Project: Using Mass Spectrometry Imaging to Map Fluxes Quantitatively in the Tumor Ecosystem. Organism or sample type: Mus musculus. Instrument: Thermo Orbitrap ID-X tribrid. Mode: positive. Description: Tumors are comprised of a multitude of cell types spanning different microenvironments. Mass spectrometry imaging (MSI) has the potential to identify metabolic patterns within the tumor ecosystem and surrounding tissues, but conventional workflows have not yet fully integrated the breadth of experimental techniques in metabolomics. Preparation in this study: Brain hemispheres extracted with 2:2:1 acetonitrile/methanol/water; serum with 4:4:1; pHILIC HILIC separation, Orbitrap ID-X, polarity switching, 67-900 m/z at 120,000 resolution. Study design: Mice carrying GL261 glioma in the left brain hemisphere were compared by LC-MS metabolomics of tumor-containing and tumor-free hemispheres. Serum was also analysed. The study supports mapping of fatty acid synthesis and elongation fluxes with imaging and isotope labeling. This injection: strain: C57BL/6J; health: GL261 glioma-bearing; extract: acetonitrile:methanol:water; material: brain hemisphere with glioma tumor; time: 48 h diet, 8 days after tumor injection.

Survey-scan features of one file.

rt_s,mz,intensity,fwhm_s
35,122.096,1.5e5,9
37,212.095,3.5e5,9
37,81.045,1.8e5,23
37,92.036,1.6e5,8
39,79.042,1.2e5,24
41,766.559,3.8e5,7
41,884.543,2.7e5,10
41,577.519,1.2e5,7
41,627.535,1.0e5,14
41,817.578,8.8e4,7
41,492.324,8.4e4,7
42,788.544,3.5e5,10
42,812.544,2.6e5,10
42,790.559,2.5e5,9
42,876.560,1.9e5,8
42,92.949,1.8e5,9
42,762.528,1.6e5,7
42,840.574,1.5e5,9
42,93.060,7.7e4,9
44,836.543,4.9e6,10
44,834.528,2.3e5,8
44,658.541,2.0e5,5
44,662.572,1.7e5,5
44,887.563,1.2e5,8
44,808.513,1.1e5,7
44,880.512,1.0e5,7
44,820.585,9.8e4,12
44,810.526,8.4e4,7
46,810.600,6.5e6,13
46,808.584,3.6e6,13
46,834.601,2.9e6,12
46,427.378,2.8e6,10
46,832.585,2.0e6,12
46,444.405,1.1e6,10
46,748.528,9.5e5,8
46,764.523,9.4e5,8
46,680.481,8.4e5,7
46,792.554,8.1e5,8
46,663.454,6.6e5,7
46,768.554,5.7e5,10
